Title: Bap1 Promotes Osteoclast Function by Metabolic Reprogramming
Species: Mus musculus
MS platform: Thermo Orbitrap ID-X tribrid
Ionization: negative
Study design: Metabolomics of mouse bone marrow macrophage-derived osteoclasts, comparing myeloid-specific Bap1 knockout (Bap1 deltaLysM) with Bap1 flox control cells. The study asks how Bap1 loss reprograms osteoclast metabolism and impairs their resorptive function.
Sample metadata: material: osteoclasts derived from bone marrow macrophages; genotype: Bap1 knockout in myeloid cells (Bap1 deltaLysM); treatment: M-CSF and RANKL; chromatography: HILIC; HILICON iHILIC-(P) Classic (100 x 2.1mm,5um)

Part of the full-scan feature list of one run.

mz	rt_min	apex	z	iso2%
165.040	4.59	2.2e5	1	1
384.098	4.59	1.5e5	1	3
94.981	4.62	5.7e5	-	-
116.072	4.62	5.1e5	1	-
245.115	4.62	9.8e4	1	-
155.002	4.62	3.9e4	-	-
114.056	4.65	7.0e4	-	-
131.035	4.65	6.1e4	1	-
321.049	4.68	8.8e4	1	-
94.981	4.71	5.8e5	-	-
357.087	4.71	2.8e5	1	2
114.056	4.74	3.0e5	1	-
87.009	4.77	5.1e4	-	-
91.022	4.80	1.1e5	-	-
157.037	4.80	8.7e4	-	-
282.085	4.86	1.5e6	1	1
94.981	4.86	7.1e5	-	-
255.233	4.86	3.3e5	1	3
308.087	4.86	1.0e5	1	-
89.024	4.86	5.1e4	-	-
76.970	4.86	4.4e4	-	-
130.087	4.86	4.2e4	-	-
123.902	4.86	3.8e4	-	-
591.190	4.89	1.6e5	1	5
926.311	4.89	1.6e5	1	14
283.264	4.89	1.5e5	1	-
308.090	4.89	1.2e5	1	-
128.035	4.89	6.9e4	-	-
155.002	4.89	6.0e4	-	-
900.297	4.89	4.9e4	1	-
280.104	4.89	3.9e4	-	-
308.099	4.92	1.7e7	1	2
617.204	4.92	3.9e6	1	4
87.009	4.92	1.4e5	-	-
170.046	4.92	8.5e4	1	-
68.579	4.92	8.2e4	-	-
68.579	4.92	6.3e4	-	-
173.497	4.92	4.1e4	-	-
290.088	4.94	5.1e5	1	-
308.088	4.94	1.1e5	1	-
309.097	4.94	8.4e4	-	-
330.080	4.94	6.4e4	1	-
308.113	4.94	5.7e4	1	-
112.052	4.94	3.8e4	-	-
114.936	4.94	3.8e4	-	-
112.985	4.97	6.5e4	-	-
599.194	4.97	5.2e4	1	-
110.985	5.03	1.2e6	-	-
78.959	5.03	4.8e5	-	-
166.054	5.03	6.7e4	-	-
420.091	5.06	4.9e5	1	-
180.067	5.06	4.2e5	1	-
222.978	5.06	3.0e5	-	-
334.970	5.11	1.2e5	-	-
190.951	5.11	9.9e4	-	-
110.985	5.14	4.4e6	1	1
78.959	5.14	1.8e6	-	-
222.978	5.14	1.1e6	1	1
94.981	5.14	4.1e5	-	-
196.895	5.14	7.4e4	-	-
376.927	5.14	7.0e4	1	4
210.910	5.14	6.2e4	-	-
110.987	5.17	6.1e4	-	-
376.926	5.20	5.7e4	1	4
176.056	5.20	4.9e4	1	-
318.077	5.20	4.4e4	1	-
195.051	5.26	1.1e5	1	-
129.019	5.26	6.7e4	1	-
282.945	5.32	1.4e5	-	-
288.120	5.32	1.1e5	1	-
112.985	5.32	5.3e4	-	-
185.056	5.35	6.6e4	1	-
91.022	5.38	7.2e4	-	-
334.071	5.38	4.3e4	1	-
749.072	5.50	6.8e4	1	29
124.007	5.53	1.3e7	1	5
249.022	5.53	1.3e6	1	6
499.051	5.53	7.8e5	1	8
624.067	5.53	2.1e5	1	22
79.957	5.53	1.2e5	-	-
125.006	5.53	1.0e5	-	-
749.084	5.53	7.1e4	1	27
106.981	5.53	6.4e4	-	-
81.953	5.53	4.3e4	-	-
500.051	5.53	4.1e4	-	-
125.004	5.55	4.1e4	1	31
118.051	5.58	1.6e5	1	-
124.004	5.58	7.6e4	-	-
124.007	5.61	1.0e7	1	-
596.085	5.64	2.0e5	1	-
721.101	5.64	8.9e4	-	-
346.041	5.64	6.0e4	-	-
346.055	5.67	1.5e7	1	1
471.071	5.67	1.8e6	1	3
347.053	5.67	2.5e5	-	-
818.134	5.67	1.9e5	-	-
283.264	5.67	1.3e5	1	-
179.056	5.67	7.7e4	1	-
145.050	5.67	4.6e4	-	-
173.496	5.67	4.3e4	-	-
155.002	5.67	4.2e4	-	-
308.099	5.67	4.0e4	-	-
693.118	5.70	7.1e5	1	4
94.981	5.70	5.5e5	-	-
255.233	5.70	2.9e5	1	1
526.119	5.70	1.0e5	1	-
346.070	5.70	7.0e4	-	-
89.024	5.70	6.2e4	-	-
112.985	5.70	5.9e4	-	-
368.037	5.70	4.9e4	-	-
346.073	5.70	4.5e4	-	-
134.047	5.70	3.8e4	-	-
671.154	5.73	1.2e5	-	-
91.022	5.73	1.1e5	1	-
166.054	5.73	4.9e4	-	-
250.039	5.73	4.2e4	-	-
449.108	5.73	4.2e4	-	-
147.030	5.73	4.1e4	-	-
324.094	5.75	9.1e5	1	1
124.007	5.81	4.2e5	-	-
152.535	5.81	2.5e5	-	-
653.143	5.81	7.3e4	-	-
613.155	5.81	4.5e4	-	-
431.093	5.81	4.5e4	-	-
653.134	5.81	3.9e4	-	-
306.077	5.84	6.7e6	1	4
613.162	5.84	1.3e5	1	14
272.089	5.84	8.4e4	1	-
307.075	5.84	5.1e4	-	-
168.028	5.84	4.3e4	-	-
188.056	5.84	4.2e4	-	-
146.042	5.84	4.0e4	-	-
88.040	5.87	9.6e5	1	-
128.035	5.87	3.9e5	1	-
102.056	5.87	2.7e5	1	-
146.049	5.87	8.0e4	-	-
306.086	5.87	7.2e4	-	-
306.087	5.87	6.6e4	-	-
112.985	5.87	5.1e4	-	-
146.050	5.87	3.8e4	-	-
146.046	5.90	6.9e6	1	1
88.040	5.92	1.3e6	1	-
171.006	5.92	3.9e5	1	1
403.149	5.92	2.0e5	1	-
154.062	5.92	1.7e5	1	3
130.062	5.95	1.6e6	1	-
318.096	5.95	4.8e5	1	-
256.096	5.95	2.8e5	1	-
387.165	5.95	2.6e5	1	-
108.012	5.95	2.3e5	-	-
197.022	5.95	1.6e5	1	-
242.080	5.95	5.8e4	1	-
112.052	5.95	4.8e4	-	-
152.996	5.95	3.8e4	-	-
88.040	5.98	1.1e6	-	-
174.041	6.04	7.7e5	1	1
247.094	6.04	3.8e4	1	-
117.019	6.07	1.0e5	1	-
132.030	6.13	2.8e6	1	1
662.102	6.13	6.1e5	1	2
133.034	6.13	1.3e5	1	-
131.046	6.13	1.1e5	1	1
540.057	6.13	5.0e4	1	-
795.145	6.13	4.0e4	1	-
145.062	6.16	9.3e5	1	-
127.051	6.16	6.8e4	1	-
663.101	6.16	4.6e4	1	6
190.018	6.19	1.6e5	1	3
280.050	6.19	8.2e4	1	4
341.109	6.22	3.8e5	1	1
112.040	6.22	2.1e5	1	-
171.006	6.22	8.3e4	1	-
154.027	6.22	7.2e4	1	-
474.148	6.22	3.7e4	1	-
145.062	6.25	3.9e5	-	-
94.981	6.28	4.0e5	-	-
88.040	6.28	2.5e5	1	-
171.006	6.28	2.2e5	1	-
124.007	6.28	7.1e4	-	-
244.059	6.31	1.4e5	1	2
96.970	6.34	1.2e5	-	-
163.025	6.34	5.6e4	1	3
182.059	6.34	4.6e4	1	-
323.028	6.37	2.1e6	1	1
94.981	6.37	4.2e5	-	-
96.970	6.37	1.2e5	-	-
104.035	6.37	7.5e4	1	-
647.066	6.37	5.6e4	1	-
145.014	6.40	3.8e5	-	-
255.233	6.40	2.0e5	-	-
147.030	6.40	1.8e5	1	-
74.025	6.40	1.7e5	1	-
124.007	6.40	6.3e4	-	-
128.035	6.40	4.2e4	-	-
101.024	6.43	6.1e4	1	-
145.014	6.46	4.4e5	1	1
88.040	6.49	5.3e4	-	-
229.012	6.49	4.7e4	1	-
214.048	6.52	1.7e6	1	1
124.007	6.52	5.4e4	-	-
